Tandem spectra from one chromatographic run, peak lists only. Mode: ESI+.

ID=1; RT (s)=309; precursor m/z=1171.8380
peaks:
93.0721; 4
241.1915; 4
337.2553; 26
355.2647; 90
356.2663; 18
373.2721; 82
374.2757; 15
391.2852; 100
392.2890; 22
413.2674; 4
459.3289; 4
781.4680; 6
781.5626; 88
782.5654; 36
783.5657; 15

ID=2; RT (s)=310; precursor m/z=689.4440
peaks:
147.1180; 7
165.1272; 6
173.1312; 10
181.1275; 6
185.1329; 5
227.1748; 5
229.1579; 5
245.1962; 5
246.1947; 6
255.2127; 5
259.1779; 5
319.2416; 10
337.2523; 26
338.2641; 6
355.2635; 100
356.2697; 16
357.2642; 6
373.2733; 72
374.2753; 10
375.1653; 5
375.2824; 8
391.2856; 86
392.2855; 32
413.2559; 4
425.1725; 8
509.0309; 5
588.3647; 4
687.3891; 4

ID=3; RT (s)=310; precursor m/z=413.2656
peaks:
86.0951; 5
95.0879; 5
123.9481; 5
132.0347; 5
132.0638; 4
137.1371; 6
230.0375; 4
251.1075; 4
262.2035; 5
268.2298; 6
273.1689; 6
295.0592; 4
297.1275; 9
310.2783; 4
339.2531; 8
350.0794; 7
352.2943; 4
356.2614; 7
363.1691; 4
373.2756; 9
380.0821; 7
387.1804; 4
398.1526; 6
401.7191; 7
410.7603; 8
411.1101; 4
411.2579; 12
413.2683; 100

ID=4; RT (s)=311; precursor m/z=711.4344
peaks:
123.0817; 4
144.0840; 4
228.9613; 5
238.1321; 4
285.1205; 5
345.2103; 5
358.1230; 4
409.3098; 5
410.2047; 6
413.2645; 100
414.2672; 14
423.1786; 12
458.2183; 4
708.3621; 7
709.2643; 8
711.4251; 8

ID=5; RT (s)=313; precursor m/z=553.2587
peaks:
87.0457; 10
95.0713; 9
145.1040; 13
157.1051; 10
173.1299; 12
174.1334; 12
186.9393; 9
188.1031; 10
231.1553; 8
240.9860; 8
245.0482; 10
283.1074; 8
296.2340; 8
305.1571; 11
312.6729; 9
327.1400; 8
362.0390; 8
373.1996; 19
377.1648; 9
393.1923; 8
433.2155; 14
435.1631; 11
435.2240; 11
493.2487; 10
533.2288; 24
534.2366; 14
551.2545; 24
553.2572; 100

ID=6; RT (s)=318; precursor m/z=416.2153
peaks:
119.0851; 100
120.0893; 12
135.0804; 12

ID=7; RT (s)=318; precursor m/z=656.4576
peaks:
117.0924; 22
118.9191; 10
131.0718; 100
143.0010; 10
157.1022; 11
177.1624; 12
203.1270; 31
227.0671; 14
299.1428; 31
343.1254; 41
344.1481; 11
347.2559; 11
355.1394; 16
357.1488; 95
423.1686; 14
430.7288; 10
437.1958; 25
495.2182; 11
501.7665; 12
573.8369; 14
582.8378; 11
626.3907; 12
626.8469; 15
639.4205; 28
653.2773; 10
653.3130; 12
653.3501; 10
654.3923; 16

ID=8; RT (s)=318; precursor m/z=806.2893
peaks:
112.1134; 11
177.1113; 5
195.1157; 8
208.1684; 11
224.0701; 9
295.1635; 7
348.1193; 10
350.1196; 9
363.1688; 9
373.1498; 10
375.1587; 10
411.1698; 21
412.1854; 6
413.1680; 6
421.1576; 23
423.1617; 13
507.2226; 12
509.2396; 6
624.2090; 6
625.2094; 6
672.2007; 15
674.2034; 10
720.2143; 61
721.2173; 28
722.2148; 32
723.2039; 7
803.4735; 6
806.2894; 100

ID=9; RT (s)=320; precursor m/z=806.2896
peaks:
136.0772; 19
138.1311; 12
180.0430; 11
205.0737; 13
208.1690; 14
301.1379; 11
331.1438; 18
332.1055; 15
348.1297; 17
350.1187; 16
363.1577; 17
373.1521; 18
375.1490; 15
385.1799; 20
401.1448; 14
411.1703; 26
421.1583; 52
423.1640; 26
439.1859; 15
507.2291; 36
672.2133; 20
674.2266; 19
702.1947; 11
720.2209; 71
721.2164; 20
722.2230; 45
723.2153; 11
806.2881; 100

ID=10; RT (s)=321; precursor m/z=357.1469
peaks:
76.0381; 6
95.0498; 5
97.1039; 6
99.9563; 5
105.0668; 7
109.1046; 7
125.1005; 4
135.0185; 5
144.1036; 6
183.1365; 6
183.1746; 4
199.1470; 5
226.1735; 4
236.2157; 5
239.1612; 7
258.1562; 7
283.1917; 3
312.2123; 3
313.1784; 4
314.1805; 5
320.0719; 4
332.2003; 25
333.1924; 6
354.3305; 5
355.2473; 17
357.1451; 100

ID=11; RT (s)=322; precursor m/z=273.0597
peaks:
81.0689; 2
93.0549; 2
93.0692; 2
125.1318; 2
144.0892; 2
152.0218; 2
154.9505; 2
164.0055; 4
171.1129; 2
175.0627; 2
177.0227; 7
177.0612; 2
178.0255; 3
179.1691; 2
184.2115; 4
186.1386; 2
190.1219; 2
202.0846; 2
212.2021; 7
212.2408; 3
231.1432; 2
234.1736; 2
237.0827; 2
254.2490; 21
255.2578; 2
256.2590; 2
271.2254; 3
273.0590; 100

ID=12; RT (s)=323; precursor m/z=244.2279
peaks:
97.0865; 10
143.1196; 5
172.9470; 9
184.2067; 11
185.2093; 7
190.9554; 6
202.2150; 70
203.1056; 5
203.2210; 11
203.9421; 6
218.8542; 7
221.9992; 6
226.2148; 19
226.2506; 4
242.2741; 12
244.2249; 100

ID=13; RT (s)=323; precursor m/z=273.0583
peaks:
79.0530; 7
96.0911; 5
100.0801; 6
119.0382; 5
136.1180; 4
147.0802; 4
159.1145; 4
164.0024; 6
177.0183; 12
178.0172; 4
179.0175; 4
194.0601; 4
195.0464; 3
212.2004; 6
212.2420; 14
212.9504; 4
230.1291; 5
232.0319; 3
237.1515; 5
246.2430; 7
247.1337; 8
253.2107; 5
254.2493; 60
256.2555; 4
258.0522; 3
271.2189; 6
271.2777; 4
273.0587; 100

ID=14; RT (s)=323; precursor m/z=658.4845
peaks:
89.0584; 14
99.0799; 7
115.0755; 10
117.0905; 100
124.1104; 6
157.1039; 7
175.1318; 79
183.1748; 9
209.1257; 6
224.1129; 10
233.1759; 78
234.1898; 9
239.1817; 7
243.1602; 6
291.2195; 24
292.2179; 6
309.2294; 8
343.1298; 12
349.2660; 10
357.1519; 38
423.1729; 9
466.3519; 9
481.2866; 6
503.3184; 7
524.3874; 10
655.2895; 8
655.3431; 9
656.3343; 12

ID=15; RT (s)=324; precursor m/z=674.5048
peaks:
107.0857; 14
117.0900; 41
118.0945; 16
124.1200; 15
131.0725; 32
163.1095; 21
164.0686; 11
175.1366; 38
177.0260; 10
182.0651; 18
189.0942; 13
233.1668; 17
299.1435; 18
326.0560; 14
349.2428; 12
357.1483; 29
358.1584; 29
360.1107; 11
364.1928; 10
455.1898; 13
486.7433; 14
658.4871; 14
663.7473; 11
663.7925; 11
671.4198; 21
672.3597; 11
672.4656; 13
674.5004; 100

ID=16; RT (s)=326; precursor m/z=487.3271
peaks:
87.0476; 7
119.0846; 6
121.1020; 9
132.1074; 6
163.0573; 6
166.9606; 6
171.1126; 6
175.1500; 11
178.9552; 7
183.1161; 7
190.0179; 5
224.1359; 9
231.1692; 5
247.1666; 8
303.0872; 7
334.7100; 5
408.1301; 8
414.2514; 7
424.1805; 7
426.1363; 14
426.2226; 6
444.1539; 18
460.2146; 6
461.2014; 7
484.2593; 11
484.3388; 9
485.2765; 8
487.3224; 100

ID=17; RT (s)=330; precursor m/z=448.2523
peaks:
86.0070; 8
93.0703; 22
105.0769; 12
122.0268; 41
133.1053; 11
157.0675; 12
162.0338; 10
165.0350; 9
211.1207; 9
240.9668; 9
267.1948; 9
369.1559; 16
371.1583; 8
383.0980; 9
385.1179; 12
401.1536; 18
403.1194; 12
413.6816; 9
419.1790; 40
420.1682; 9
421.1340; 10
423.1701; 10
426.1360; 21
427.6759; 10
437.1782; 13
442.1950; 13
444.1529; 19
448.2483; 100

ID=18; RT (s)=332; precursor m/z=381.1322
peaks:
133.0887; 4
135.1140; 6
171.1342; 9
189.1640; 10
204.0357; 8
217.2034; 9
222.9811; 6
232.1285; 4
235.0707; 5
241.1591; 4
246.1441; 9
248.1510; 8
256.0973; 4
267.2129; 5
283.1814; 7
285.2759; 6
297.2593; 5
299.1399; 5
323.1840; 6
329.9661; 9
345.2467; 8
350.3115; 7
363.2221; 8
377.0764; 5
381.1317; 100

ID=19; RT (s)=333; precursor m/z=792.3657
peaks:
124.1108; 8
141.0630; 7
150.9820; 6
180.1290; 9
181.1329; 11
207.1127; 7
241.1596; 9
253.1599; 8
295.1733; 8
296.1695; 6
343.2125; 6
402.1835; 6
424.1794; 8
475.2928; 7
476.3023; 11
493.3044; 40
494.3075; 9
494.3582; 6
559.1458; 8
696.5131; 8
708.3538; 6
737.3361; 7
744.3706; 13
745.3641; 6
746.3536; 9
774.3582; 9
778.3679; 7
792.3661; 100

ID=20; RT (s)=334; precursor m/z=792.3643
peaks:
115.0588; 6
135.0261; 8
135.0827; 7
161.0944; 7
181.1316; 12
199.1253; 6
251.1399; 7
252.2254; 6
327.1965; 9
334.2427; 6
339.2059; 6
357.1600; 9
366.1869; 6
393.1817; 6
416.2709; 6
423.1757; 12
435.7404; 6
493.3151; 32
504.3836; 6
572.2997; 6
639.2675; 6
684.7101; 6
744.3409; 15
744.3817; 10
746.3508; 7
768.3416; 6
774.3922; 9
792.3698; 100

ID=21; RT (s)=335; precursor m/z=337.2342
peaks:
121.0608; 10
134.1062; 6
143.0857; 9
147.0787; 5
151.0765; 8
157.0290; 6
181.0860; 5
183.8534; 5
215.1000; 6
224.2021; 5
233.0795; 5
233.1273; 7
249.1890; 4
264.2390; 7
277.1423; 8
281.1302; 8
296.1609; 10
335.1533; 5
337.2327; 100

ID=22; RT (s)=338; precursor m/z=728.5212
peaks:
117.0894; 18
131.0489; 12
131.0698; 100
133.1014; 10
139.0207; 9
143.0918; 10
155.0996; 10
169.1031; 9
189.1140; 15
203.1293; 33
204.1248; 13
207.0568; 10
290.2422; 15
291.2302; 10
323.1792; 9
331.1671; 9
357.1709; 9
363.1851; 10
366.9709; 11
507.2364; 9
606.6762; 10
607.2783; 9
624.9650; 10
645.4328; 9
667.3188; 10
708.0982; 15
712.1307; 11
725.9167; 10

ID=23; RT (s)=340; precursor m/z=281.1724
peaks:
79.0546; 6
84.0805; 4
99.1186; 6
109.0998; 12
132.9575; 8
133.0995; 5
151.1139; 7
161.1311; 3
167.0809; 6
196.1585; 6
245.2248; 5
263.2355; 5
278.8830; 5
279.1565; 4
281.1755; 100

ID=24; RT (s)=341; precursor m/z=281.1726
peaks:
128.1045; 5
133.1019; 6
146.0686; 4
163.1493; 11
183.1236; 5
183.1828; 7
245.2292; 3
247.1248; 11
253.2505; 4
279.0876; 4
281.1744; 100

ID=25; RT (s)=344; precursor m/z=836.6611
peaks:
89.0603; 4
131.0715; 4
218.0697; 4
239.1845; 4
256.2663; 4
262.2277; 4
329.0466; 14
330.0447; 5
339.2086; 4
382.9425; 5
394.2080; 4
423.1709; 5
437.1821; 5
483.1801; 5
533.3249; 4
540.8389; 4
563.3715; 4
582.8555; 45
583.8636; 8
681.7696; 6
709.7475; 5
737.4177; 5
737.5090; 15
749.3576; 4
750.4793; 4
767.0560; 4
832.4548; 4
836.6609; 100

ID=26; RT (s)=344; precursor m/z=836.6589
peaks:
133.0863; 5
185.0296; 5
199.1227; 5
285.0478; 6
299.1430; 5
323.0789; 8
329.0449; 8
371.1544; 8
377.1777; 6
417.3076; 5
424.1776; 6
456.2679; 5
510.2630; 5
582.8572; 30
583.8494; 12
584.8590; 6
659.0469; 5
689.3564; 5
709.7512; 8
737.5087; 32
738.5013; 17
739.5120; 6
758.5690; 7
775.1423; 8
806.4986; 5
824.4322; 5
833.1195; 7
836.6600; 100

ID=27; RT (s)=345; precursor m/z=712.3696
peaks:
124.1128; 10
133.1419; 10
151.0031; 9
187.1253; 10
253.1297; 13
272.7033; 10
283.0877; 11
287.1371; 9
299.1329; 19
351.9917; 9
371.1580; 52
372.1735; 13
385.1758; 29
386.1849; 11
420.1964; 14
423.1773; 10
454.2320; 16
470.2678; 10
514.2675; 10
543.7018; 11
587.2861; 100
587.3317; 28
588.2952; 41
589.2817; 12
708.3640; 15
709.3744; 11
710.3622; 15
712.3744; 83

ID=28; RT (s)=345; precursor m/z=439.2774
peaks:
97.1023; 5
101.0672; 4
103.0532; 5
107.0845; 7
109.1063; 7
131.0876; 4
135.1198; 4
136.9806; 4
177.1649; 8
195.1795; 4
196.0954; 6
201.1643; 4
219.1767; 4
259.1666; 8
308.2542; 5
317.1982; 8
319.1802; 13
352.2474; 30
353.2535; 5
377.1887; 5
377.2286; 15
379.2168; 14
383.3326; 5
420.3502; 4
423.3339; 6
437.2124; 9
437.2503; 29
439.2746; 100

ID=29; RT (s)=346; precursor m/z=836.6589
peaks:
99.1187; 10
124.0821; 11
133.0876; 10
143.0872; 10
185.1229; 11
251.1898; 11
312.2538; 10
327.9750; 13
329.0489; 18
346.3299; 10
400.2823; 9
417.2954; 18
421.4425; 10
423.1639; 10
497.1722; 10
537.8501; 11
582.8549; 48
608.3647; 15
681.7529; 15
709.7508; 10
737.4999; 96
738.5058; 45
739.5111; 10
756.3314; 16
759.5434; 13
825.9559; 12
833.4931; 17
836.6581; 100

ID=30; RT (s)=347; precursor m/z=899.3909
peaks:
194.1162; 14
202.1187; 10
241.1503; 11
255.2126; 10
271.1765; 9
301.1522; 10
317.1253; 10
339.2887; 10
361.2069; 12
397.2408; 9
423.1716; 14
481.2469; 13
533.1839; 11
573.2999; 17
597.2886; 13
599.2729; 21
658.1465; 10
694.9919; 11
736.3212; 11
740.7556; 11
747.9957; 10
812.5173; 11
832.1938; 12
839.3635; 15
840.3624; 17
890.4866; 11
897.4037; 39
899.3954; 100

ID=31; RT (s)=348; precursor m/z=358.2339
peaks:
79.0553; 15
81.0708; 13
93.0567; 7
95.0843; 13
96.0872; 6
107.0840; 48
109.0993; 19
121.1031; 23
122.1022; 5
126.0925; 8
135.1198; 18
136.1237; 8
139.1029; 6
153.1300; 5
177.1640; 100
178.1647; 17
186.1402; 5
232.8334; 7
237.1877; 17
239.2355; 6
297.2062; 30
298.2065; 5
305.1723; 5
339.1956; 9
339.2366; 6
340.2864; 5
350.6728; 8
356.6911; 13

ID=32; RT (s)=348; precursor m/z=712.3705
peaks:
133.0828; 16
199.1303; 16
235.7959; 22
243.1167; 9
289.1883; 10
302.1660; 10
331.1664; 9
331.2086; 9
343.2025; 10
371.1637; 77
373.1687; 12
376.2021; 12
385.1771; 59
386.1851; 22
420.1935; 20
422.1979; 15
515.2632; 9
569.2729; 12
585.3593; 13
587.2875; 100
588.2435; 10
588.2906; 43
589.2961; 13
605.2442; 11
693.4324; 15
703.0702; 10
709.4465; 28
712.3680; 80

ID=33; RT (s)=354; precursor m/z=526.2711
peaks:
85.0623; 6
89.0633; 6
107.0880; 13
109.1005; 7
116.0725; 6
119.0868; 11
121.1051; 8
133.0983; 12
147.1150; 22
148.1229; 7
161.1338; 12
175.1493; 6
203.1802; 29
204.1848; 12
263.2009; 8
343.2266; 7
345.2058; 44
346.2114; 8
403.2515; 12
405.2246; 83
406.2262; 14
407.2325; 6
463.2734; 8
465.2509; 100
466.2491; 12
523.2813; 22
524.2855; 20
526.2719; 93

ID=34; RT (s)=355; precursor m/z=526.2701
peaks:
109.1029; 3
119.0874; 3
121.1024; 5
133.1027; 18
145.0988; 4
147.1181; 10
148.1181; 4
161.1315; 3
163.1468; 3
203.1809; 14
204.1728; 4
221.1397; 5
255.1742; 3
285.1845; 8
345.2049; 29
346.2028; 8
349.2430; 4
403.2490; 4
405.2239; 33
406.2249; 9
411.1560; 4
463.2685; 9
465.2467; 62
466.2534; 18
467.2826; 4
523.2938; 21
524.2901; 10
526.2691; 100

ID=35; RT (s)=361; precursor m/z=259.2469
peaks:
212.2382; 9
230.2467; 100
231.2519; 21
240.2303; 44
241.2392; 9
259.2457; 46

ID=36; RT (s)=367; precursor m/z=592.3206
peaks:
124.1117; 5
180.1021; 20
181.1044; 6
273.1610; 8
299.1376; 11
301.1547; 100
302.1583; 19
303.1715; 22
304.1744; 8
423.1689; 7
466.2344; 12
467.2383; 6
577.1353; 7
590.3078; 5
592.3215; 5

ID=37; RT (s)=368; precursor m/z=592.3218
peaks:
180.1016; 27
181.1041; 5
273.1552; 5
274.1630; 5
299.1385; 9
301.1547; 100
302.1582; 21
303.1699; 24
304.1747; 6
423.1696; 8
466.2313; 15
467.2414; 5
577.1328; 7

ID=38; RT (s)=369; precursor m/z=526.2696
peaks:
89.0603; 4
93.0665; 4
105.0720; 6
119.0861; 11
121.1055; 8
133.1035; 25
142.0299; 6
147.1179; 28
161.1373; 5
170.9442; 5
188.1030; 4
203.1806; 100
204.1821; 16
221.1909; 8
243.1200; 5
269.2269; 4
285.1856; 6
345.2039; 17
405.2264; 35
406.2250; 9
465.2452; 66
466.2490; 30
467.2453; 10
480.3343; 4
523.2956; 12
523.8792; 4
524.2871; 5
526.2703; 94

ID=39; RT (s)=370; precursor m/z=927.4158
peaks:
89.0594; 5
145.0978; 4
171.1188; 5
178.0752; 4
211.1472; 4
223.1499; 4
247.2051; 4
295.0909; 4
299.1375; 5
306.2303; 7
447.2548; 5
525.2592; 5
588.2745; 5
627.3071; 6
687.3364; 5
807.3820; 9
808.3829; 5
846.4137; 6
867.4011; 21
868.3929; 6
869.3983; 6
923.0903; 8
923.4646; 5
923.5732; 5
924.0842; 10
925.4283; 17
925.5605; 19
927.4188; 100

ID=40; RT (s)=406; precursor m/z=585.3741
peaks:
85.1043; 4
89.0587; 8
127.1472; 5
131.0683; 5
133.0858; 13
144.0743; 6
166.0912; 3
177.1093; 8
188.1092; 3
210.1173; 5
221.1368; 5
232.1302; 5
254.1435; 8
265.1607; 3
298.1671; 3
299.1347; 3
333.1883; 4
345.2429; 3
462.2953; 6
483.7810; 3
522.3116; 5
574.3836; 8
574.8895; 4
582.3323; 35
582.8898; 16
583.3357; 15
583.4023; 17
585.3737; 100

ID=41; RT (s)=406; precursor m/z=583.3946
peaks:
89.0608; 10
133.0867; 11
177.1123; 4
210.1182; 4
259.2446; 5
341.2436; 5
401.2691; 14
402.2735; 6
461.2893; 13
462.2899; 12
521.3118; 32
522.3140; 15
574.3829; 7
574.8876; 7
580.3490; 4
581.3308; 100

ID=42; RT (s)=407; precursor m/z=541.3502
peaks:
89.0609; 20
99.1183; 4
117.0875; 2
127.1465; 3
133.0855; 22
134.0892; 2
144.0754; 3
146.0894; 2
155.1019; 9
166.0894; 2
177.1133; 11
188.1009; 2
190.1239; 3
199.1258; 4
210.1181; 6
221.1418; 4
232.1292; 4
254.1407; 2
271.2651; 2
367.2574; 3
439.2458; 4
439.7615; 3
530.3553; 11
530.8524; 4
531.3667; 2
538.8677; 9
539.3766; 7
541.3488; 100

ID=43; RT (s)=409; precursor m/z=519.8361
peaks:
89.0600; 33
90.0617; 3
97.1001; 4
117.0936; 6
124.0835; 6
133.0847; 22
166.0950; 4
175.0991; 4
177.1128; 15
183.2128; 4
186.1286; 3
188.1058; 12
199.1277; 7
210.1164; 6
221.1348; 4
232.1265; 5
254.1478; 5
271.2654; 4
323.7412; 4
345.2476; 4
375.1946; 5
377.2153; 5
508.3476; 11
508.8456; 11
509.3362; 4
516.8450; 6
517.3674; 10
519.8351; 100

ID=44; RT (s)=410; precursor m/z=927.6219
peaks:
89.0610; 3
129.0707; 1
133.0882; 1
159.1169; 1
177.1131; 1
185.1370; 1
505.3278; 1
565.3467; 2
625.3716; 2
626.3637; 1
683.4029; 1
685.3887; 2
745.4161; 2
746.4246; 1
805.4349; 2
806.4514; 1
864.4771; 1
865.4556; 2
866.4655; 2
867.4753; 1
923.4915; 2
923.6739; 6
924.5043; 2
924.6702; 4
925.4738; 17
925.6751; 1
927.6226; 100

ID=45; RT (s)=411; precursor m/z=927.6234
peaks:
89.0591; 3
133.0845; 2
177.1111; 2
505.3244; 1
565.3523; 1
625.3674; 2
685.3920; 2
745.4160; 2
746.4257; 2
805.4492; 1
806.4182; 1
864.5123; 1
865.4530; 3
866.4581; 3
867.4569; 1
923.4966; 2
923.5704; 2
923.6719; 7
924.5028; 2
924.6717; 4
925.4740; 23
927.6216; 100

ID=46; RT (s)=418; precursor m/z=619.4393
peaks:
212.9156; 1
227.9275; 1
243.9410; 2
245.9370; 3
246.9202; 1
247.9331; 1
267.9409; 2
269.9378; 2
274.9322; 1
285.9534; 1
287.9473; 2
289.9417; 1
290.9269; 1
309.9517; 1
311.9484; 1
329.9578; 1
331.9552; 2
351.9587; 1
393.9717; 4
413.9771; 2
415.9728; 1
455.9875; 1
475.9926; 2
477.9896; 3
540.0074; 7
558.0170; 3
616.4938; 1
619.4401; 100

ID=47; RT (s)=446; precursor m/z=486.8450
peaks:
85.1002; 11
89.0604; 74
97.1030; 11
133.0860; 43
134.0909; 13
144.0781; 11
152.0793; 10
155.1051; 16
166.0921; 11
177.1114; 25
188.0999; 26
210.1183; 28
232.1282; 36
254.1448; 23
265.1644; 12
275.7083; 9
276.1588; 14
299.2997; 13
333.1917; 11
373.2155; 100
373.7034; 11
374.2180; 9
427.3320; 11
478.3354; 50
478.8343; 18
479.3322; 19
481.2657; 38
485.3401; 30

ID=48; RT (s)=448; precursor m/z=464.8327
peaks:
89.0590; 63
98.9860; 24
99.0782; 34
109.0999; 18
110.1077; 21
117.0908; 34
133.0869; 100
165.0872; 46
166.0936; 67
173.0926; 21
175.1286; 19
191.1147; 41
205.1256; 18
219.1546; 18
232.1276; 30
239.1513; 30
263.2838; 17
351.2061; 67
364.2629; 17
378.3988; 19
425.1765; 20
427.3526; 95
428.3694; 32
449.3841; 24
456.3170; 34
456.8143; 18
462.3604; 27
463.3105; 21

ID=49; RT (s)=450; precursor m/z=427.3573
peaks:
83.0863; 10
123.1150; 4
125.1314; 3
159.1174; 4
163.1083; 3
165.0925; 82
166.0954; 9
175.1129; 4
177.0906; 4
203.1054; 5
205.1232; 7
217.1291; 5
231.1366; 7
233.1574; 4
301.2155; 6
317.2426; 3
345.2775; 5
359.2936; 5
409.3484; 3
425.2900; 5
427.3521; 100

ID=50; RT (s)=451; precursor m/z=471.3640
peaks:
105.0429; 2
121.1020; 2
130.0689; 4
144.0742; 2
146.0668; 4
159.0897; 5
161.1160; 2
168.1011; 2
177.1170; 3
188.0696; 10
189.0694; 2
205.0981; 14
225.1637; 2
227.1349; 2
289.1587; 2
297.1803; 3
297.2579; 3
301.2720; 2
303.1405; 2
377.2050; 2
423.3493; 2
437.3420; 2
440.3048; 2
443.3015; 2
454.3261; 2
468.8125; 2
469.3459; 6
471.3649; 100

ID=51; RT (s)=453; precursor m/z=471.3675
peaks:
97.1037; 2
135.1192; 2
166.0927; 2
178.9514; 3
187.0339; 2
187.0847; 2
217.9496; 2
220.9542; 2
235.2368; 2
250.1675; 3
282.1851; 2
289.2921; 2
351.1972; 3
355.2786; 2
437.3711; 2
465.4619; 2
468.0196; 2
469.2596; 2
469.3124; 48
471.3651; 100

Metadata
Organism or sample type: Homo sapiens
Instrument: maXis
Study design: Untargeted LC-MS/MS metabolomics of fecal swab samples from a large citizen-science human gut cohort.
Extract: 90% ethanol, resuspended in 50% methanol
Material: feces
Dataset: AmericanGut3K dataset
Tags: Fecal
